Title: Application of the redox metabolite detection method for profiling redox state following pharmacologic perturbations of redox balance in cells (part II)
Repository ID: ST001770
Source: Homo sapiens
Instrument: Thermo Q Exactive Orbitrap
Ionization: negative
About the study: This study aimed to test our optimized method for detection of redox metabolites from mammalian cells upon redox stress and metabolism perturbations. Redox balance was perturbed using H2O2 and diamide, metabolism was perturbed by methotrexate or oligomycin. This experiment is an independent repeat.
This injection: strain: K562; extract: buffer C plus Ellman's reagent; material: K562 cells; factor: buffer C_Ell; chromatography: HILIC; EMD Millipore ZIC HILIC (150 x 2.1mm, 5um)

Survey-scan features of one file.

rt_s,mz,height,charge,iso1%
609,154.015,9.8e4,-,-
609,277.960,9.7e4,-,-
609,158.925,9.5e4,-,-
609,563.070,9.0e4,-,-
609,313.129,8.6e4,-,-
609,306.568,7.2e4,-,-
609,311.977,6.3e4,-,-
609,614.095,6.0e4,-,-
609,113.036,5.8e4,-,-
609,92.022,5.7e4,-,-
610,415.078,7.2e4,-,-
611,322.045,2.7e5,1,13
611,84.009,1.7e5,-,-
611,232.946,1.5e5,-,-
611,484.075,1.1e5,-,-
611,203.068,9.7e4,-,-
611,170.997,8.6e4,-,-
611,151.521,7.9e4,-,-
612,290.088,1.8e5,1,6
612,380.027,1.5e5,-,-
613,345.024,5.2e5,1,13
613,202.072,2.8e5,-,-
613,839.099,2.4e5,1,26
613,151.040,9.5e4,-,-
613,789.145,8.9e4,-,-
613,100.040,8.1e4,-,-
613,443.035,7.0e4,-,-
613,335.017,6.7e4,-,-
613,110.991,6.5e4,-,-
613,460.087,6.3e4,-,-
613,248.957,6.0e4,-,-
613,96.977,5.8e4,-,-
615,338.990,2.9e5,1,7
615,377.014,2.3e5,-,-
615,447.942,7.1e4,-,-
616,379.029,5.7e5,-,-
616,260.024,3.2e5,1,9
616,465.066,1.2e5,-,-
616,197.995,6.6e4,-,-
616,644.025,6.3e4,-,-
617,628.060,5.4e5,1,22
617,425.039,7.3e4,-,-
618,91.022,9.3e5,-,-
618,258.039,4.1e5,1,7
618,427.054,1.0e5,1,22
618,820.089,8.7e4,-,-
618,166.044,8.3e4,-,-
618,164.072,8.2e4,-,-
620,112.988,2.6e5,-,-
620,76.970,1.8e5,-,-
620,866.130,9.5e4,1,43
620,443.014,7.9e4,-,-
620,432.559,7.5e4,2,30
621,382.551,1.6e5,-,-
622,227.202,1.6e5,-,-
622,130.999,1.4e5,-,-
622,95.980,8.8e4,-,-
622,191.011,8.7e4,-,-
622,131.024,7.2e4,-,-
622,121.041,6.3e4,-,-
622,147.036,6.1e4,-,-
623,275.032,6.6e4,-,-
624,419.069,4.3e5,1,17
624,130.023,3.7e5,-,-
624,421.040,3.3e5,1,19
624,152.981,3.2e5,-,-
624,489.994,1.8e5,-,-
624,425.004,1.5e5,1,20
624,231.028,1.4e5,-,-
624,347.041,1.1e5,-,-
624,88.012,9.7e4,-,-
624,142.999,9.2e4,-,-
624,72.993,8.0e4,-,-
624,112.012,7.9e4,-,-
624,118.041,6.0e4,-,-
624,260.999,5.9e4,-,-
625,233.078,7.0e4,-,-
626,239.017,6.1e5,-,-
626,405.030,2.2e5,-,-
626,343.029,1.6e5,1,14
626,297.883,1.5e5,-,-
626,105.038,1.1e5,-,-
626,439.050,1.1e5,1,16
626,213.002,1.1e5,-,-
626,504.010,1.1e5,1,18
626,281.028,1.0e5,-,-
626,263.098,8.5e4,-,-
626,166.996,7.2e4,-,-
626,147.036,6.6e4,-,-
626,74.994,5.9e4,-,-
626,100.012,5.6e4,-,-
629,511.963,7.8e4,-,-
629,361.040,7.8e4,-,-
629,421.025,7.6e4,-,-
629,156.943,6.3e4,-,-
629,266.088,6.1e4,-,-
629,122.968,5.7e4,-,-
629,251.018,5.5e4,-,-
631,140.012,2.4e5,-,-
631,295.886,1.9e5,-,-
631,228.997,1.9e5,-,-
631,437.035,1.3e5,-,-
631,380.048,9.6e4,-,-
631,399.043,8.1e4,-,-
631,152.035,7.0e4,-,-
632,310.979,1.2e5,-,-
632,248.979,8.2e4,-,-
632,230.968,7.2e4,-,-
633,409.044,5.8e5,1,17
633,425.039,5.8e5,1,13
633,407.028,5.7e5,1,16
633,391.033,3.5e5,1,13
633,427.054,2.7e5,-,-
633,423.023,2.6e5,1,9
633,424.042,1.7e5,-,-
633,239.035,1.6e5,-,-
633,406.032,1.4e5,-,-
633,408.048,1.4e5,-,-
633,303.049,1.1e5,-,-
633,326.974,1.1e5,-,-
633,440.999,8.9e4,-,-
633,390.037,8.4e4,-,-
633,426.058,8.2e4,-,-
633,260.089,7.7e4,-,-
633,422.988,6.0e4,-,-
633,422.027,5.7e4,-,-
633,274.141,5.5e4,-,-
634,453.994,2.5e5,1,9
634,336.888,1.1e5,-,-
635,288.997,1.0e6,1,6
635,326.989,7.4e5,1,7
635,307.008,4.6e5,-,-
635,532.843,3.3e5,-,-
635,133.014,2.0e5,-,-
635,280.036,1.9e5,-,-
635,405.983,1.6e5,-,-
635,235.171,1.3e5,-,-
635,409.960,1.3e5,-,-
635,322.045,1.0e5,-,-
635,573.968,1.0e5,-,-
635,96.959,8.4e4,-,-
635,414.887,8.2e4,-,-
635,96.965,7.8e4,-,-
635,312.978,7.7e4,-,-
635,330.871,7.7e4,-,-
635,595.950,7.6e4,-,-
635,326.005,7.4e4,-,-
635,520.965,7.3e4,-,-
635,116.983,7.2e4,-,-
635,336.062,7.2e4,-,-
635,693.931,7.1e4,-,-
635,646.786,6.6e4,-,-
635,388.066,6.5e4,-,-
635,249.150,6.4e4,-,-
635,446.948,6.3e4,-,-
635,652.803,5.6e4,-,-
636,475.990,1.9e5,-,-
636,308.006,1.4e5,-,-
637,103.004,1.6e5,-,-
637,502.951,1.6e5,-,-
637,473.081,1.1e5,-,-
637,428.847,9.9e4,-,-
637,632.785,8.6e4,-,-
637,316.910,7.7e4,-,-
637,154.981,7.0e4,-,-
637,210.018,6.6e4,-,-
637,420.023,6.2e4,-,-
637,601.033,5.7e4,-,-
638,343.949,6.5e5,1,11
639,390.901,7.5e5,-,-
639,196.951,6.7e5,-,-
639,98.974,3.8e5,-,-
639,510.861,3.3e5,-,-
639,488.878,2.7e5,-,-
639,194.937,2.7e5,-,-
639,220.179,2.7e5,-,-
639,476.959,2.3e5,-,-
639,526.824,2.3e5,-,-
639,630.822,2.2e5,-,-
639,118.952,2.1e5,-,-
639,436.829,2.0e5,-,-
639,194.955,1.9e5,-,-
639,586.856,1.5e5,-,-
639,294.928,1.5e5,-,-
639,338.989,1.2e5,-,-
639,608.838,1.2e5,-,-
639,250.972,1.1e5,-,-
639,366.069,8.0e4,-,-
639,245.007,7.7e4,-,-
639,378.013,7.4e4,-,-
639,316.869,6.6e4,-,-
639,578.961,6.0e4,-,-
639,302.968,5.9e4,-,-
639,96.980,5.7e4,-,-
641,610.803,4.0e5,1,7
641,624.804,1.8e5,-,-
641,698.909,7.3e4,1,23
642,412.871,2.5e5,1,16
642,534.805,2.0e5,-,-
642,478.923,1.6e5,1,17
